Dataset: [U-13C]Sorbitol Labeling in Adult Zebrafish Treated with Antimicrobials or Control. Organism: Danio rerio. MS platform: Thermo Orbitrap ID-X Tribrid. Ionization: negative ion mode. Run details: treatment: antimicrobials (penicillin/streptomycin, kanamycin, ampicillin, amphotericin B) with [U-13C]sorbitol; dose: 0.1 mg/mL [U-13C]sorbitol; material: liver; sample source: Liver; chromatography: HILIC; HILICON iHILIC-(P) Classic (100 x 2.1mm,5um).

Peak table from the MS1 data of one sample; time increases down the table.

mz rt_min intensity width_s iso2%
271.227 1.28 1.1e4 3 -
75.305 1.28 8.9e3 3 -
82.313 1.28 8.6e3 4 -
367.358 1.28 8.1e3 5 -
403.306 1.28 6.8e3 3 -
169.098 1.28 5.8e3 48 -
416.022 1.28 1.0e5 4 -
413.291 1.28 1.0e5 5 -
269.248 1.28 9.0e4 4 -
415.307 1.28 7.3e4 5 -
461.291 1.28 6.9e4 5 -
607.473 1.28 2.6e4 4 -
321.243 1.28 2.3e4 4 -
367.213 1.28 1.8e4 4 -
257.139 1.28 1.8e4 5 -
437.291 1.28 1.7e4 4 -
499.310 1.28 1.7e4 4 -
561.488 1.28 1.6e4 2 -
341.269 1.28 1.5e4 4 -
330.174 1.28 1.5e4 4 -
191.180 1.28 1.4e4 4 -
249.186 1.28 1.2e4 5 -
205.159 1.28 1.1e4 6 -
406.206 1.28 1.0e4 6 -
432.221 1.28 8.4e3 5 -
284.239 1.28 8.3e3 4 -
326.983 1.28 6.9e3 4 -
151.043 1.28 6.7e3 28 -
115.076 1.28 5.8e3 7 -
267.233 1.29 5.2e4 4 -
275.201 1.29 2.6e4 4 -
435.275 1.29 1.9e4 5 -
605.407 1.29 1.6e4 7 -
332.190 1.29 1.4e4 6 -
396.348 1.29 1.3e4 4 -
583.474 1.29 1.3e4 4 -
233.154 1.29 1.2e4 7 -
411.275 1.29 1.1e4 3 -
69.808 1.29 9.8e3 5 -
75.452 1.29 8.3e3 4 -
70.312 1.29 8.2e3 5 -
83.025 1.29 7.2e3 6 -
75.305 1.29 6.9e3 4 -
84.009 1.29 6.0e3 4 -
241.217 1.30 7.6e4 4 -
297.243 1.30 2.8e4 6 -
473.218 1.30 2.7e4 5 -
295.227 1.30 2.3e4 5 -
173.424 1.30 2.3e4 4 -
225.149 1.30 1.7e4 5 -
265.217 1.30 1.4e4 5 -
187.097 1.30 1.4e4 4 -
387.275 1.30 1.1e4 6 -
101.025 1.30 6.4e3 3 -
251.201 1.31 1.8e4 5 -
247.170 1.31 1.4e4 3 -
361.260 1.31 1.0e4 3 -
291.160 1.31 6.5e3 5 -
195.139 1.31 6.5e4 3 -
249.153 1.31 8.6e3 6 -
373.260 1.31 7.3e3 3 -
311.186 1.31 6.1e3 7 -
111.020 1.31 3.3e3 3 -
279.224 1.32 3.0e4 3 -
384.185 1.32 2.1e4 6 -
211.134 1.32 2.1e4 7 -
328.159 1.32 1.8e4 5 -
285.207 1.32 1.4e4 4 -
269.212 1.32 1.0e4 6 -
197.118 1.32 8.7e3 3 -
409.224 1.32 6.2e3 3 -
938.589 1.32 5.9e3 4 -
773.532 1.32 5.3e3 7 -
424.216 1.33 2.6e4 8 -
936.576 1.33 9.8e3 5 -
295.191 1.33 7.7e3 12 -
355.176 1.33 3.6e3 6 -
327.224 1.33 3.0e4 3 -
450.232 1.33 1.6e4 10 -
422.201 1.33 8.3e3 7 -
119.039 1.33 7.9e3 4 -
888.575 1.34 4.7e4 6 -
185.154 1.34 4.1e4 2 -
844.606 1.34 2.4e4 6 -
326.143 1.34 2.4e4 5 -
277.181 1.34 1.0e4 7 -
774.543 1.34 8.0e3 6 -
804.555 1.34 5.4e3 5 -
267.196 1.34 5.2e3 4 -
750.507 1.34 4.9e3 5 -
830.593 1.34 4.3e3 3 -
890.591 1.35 5.7e4 7 -
850.597 1.35 1.5e4 7 -
846.621 1.35 1.2e4 4 -
772.528 1.35 8.9e3 4 -
257.175 1.35 8.3e3 5 -
848.581 1.35 7.8e3 6 -
850.560 1.35 7.0e3 5 -
426.232 1.35 6.0e3 6 -
918.623 1.35 5.8e3 4 -
399.203 1.35 4.3e3 6 -
330.155 1.35 4.2e3 5 -
720.469 1.35 3.7e3 2 -
313.148 1.35 3.3e3 2 -
818.591 1.36 9.9e4 7 14
838.560 1.36 7.7e4 7 -
788.523 1.36 4.8e4 5 -
842.591 1.36 3.4e4 6 -
400.180 1.36 1.8e4 5 -
878.591 1.36 1.3e4 4 -
742.539 1.36 1.2e4 6 29
307.155 1.36 9.8e3 7 -
814.561 1.36 9.6e3 6 -
472.274 1.36 6.5e3 4 -
469.246 1.36 5.6e3 6 -
937.580 1.36 5.1e3 7 -
448.216 1.36 5.1e3 4 -
876.575 1.36 4.0e3 4 -
96.064 1.36 4.0e3 4 -
386.201 1.36 3.7e3 4 -
816.576 1.36 9.8e4 7 -
909.550 1.36 4.0e4 4 -
746.513 1.36 3.5e4 6 -
786.508 1.36 3.4e4 5 -
862.559 1.36 3.0e4 6 -
220.146 1.36 2.8e4 5 -
440.211 1.36 2.5e4 11 -
907.534 1.36 1.7e4 4 -
555.273 1.36 1.7e4 4 -
738.508 1.36 1.6e4 5 -
776.524 1.36 1.2e4 5 -
376.216 1.36 1.1e4 7 -
468.242 1.36 1.1e4 6 -
722.513 1.36 7.4e3 5 -
73.030 1.36 7.4e3 3 -
897.549 1.36 7.3e3 4 -
398.201 1.36 7.2e3 9 -
224.165 1.36 7.0e3 6 -
871.534 1.36 7.0e3 5 -
432.206 1.36 6.7e3 5 -
814.538 1.36 6.5e3 4 -
760.492 1.36 6.2e3 5 -
895.534 1.36 5.0e3 4 -
394.169 1.36 5.0e3 5 -
939.596 1.36 4.6e3 3 -
415.234 1.36 4.5e3 6 -
621.416 1.36 4.1e3 5 -
313.165 1.36 3.9e3 9 -
881.518 1.37 6.7e4 5 -
806.498 1.37 5.6e4 5 -
736.492 1.37 3.2e4 5 -
297.170 1.37 2.8e4 5 -
861.549 1.37 2.2e4 5 -
714.508 1.37 1.6e4 6 -
374.201 1.37 1.6e4 5 -
859.533 1.37 1.5e4 5 -
832.513 1.37 1.1e4 5 -
193.159 1.37 1.1e4 5 -
820.514 1.37 9.4e3 4 -
810.528 1.37 8.8e3 5 -
527.305 1.37 8.8e3 6 -
73.295 1.37 8.4e3 6 -
269.139 1.37 8.3e3 10 -
848.544 1.37 8.2e3 7 -
621.400 1.37 7.8e3 2 -
367.233 1.37 7.7e3 7 -
740.524 1.37 7.2e3 4 -
498.253 1.37 7.0e3 4 -
869.518 1.37 7.0e3 4 -
792.576 1.37 6.6e3 5 -
749.532 1.37 6.4e3 5 -
225.186 1.37 6.4e3 6 -
720.497 1.37 5.4e3 5 -
444.243 1.37 5.4e3 4 -
852.576 1.37 4.8e3 4 -
879.503 1.37 4.8e3 5 -
446.258 1.37 4.2e3 4 -
369.192 1.37 4.2e3 4 -
857.518 1.38 2.5e4 4 -
855.503 1.38 2.0e4 5 -
845.610 1.38 1.2e4 8 -
587.359 1.38 1.2e4 3 -
786.530 1.38 1.2e4 5 -
241.180 1.38 8.6e3 7 -
331.149 1.38 7.6e3 6 -
73.294 1.38 7.4e3 5 -
207.139 1.38 6.2e3 5 -
327.182 1.38 5.9e3 7 -
529.321 1.38 5.3e3 8 -
467.230 1.38 5.3e3 3 -
847.626 1.38 5.2e3 6 -
211.170 1.38 5.1e3 7 -
255.197 1.38 5.0e3 4 -
401.218 1.38 4.2e3 6 -
528.263 1.38 4.0e3 2 -
780.482 1.38 3.8e3 5 -
221.154 1.39 7.0e4 5 -
318.228 1.39 2.4e4 5 -
300.127 1.39 2.2e4 5 -
396.185 1.39 1.0e4 7 -
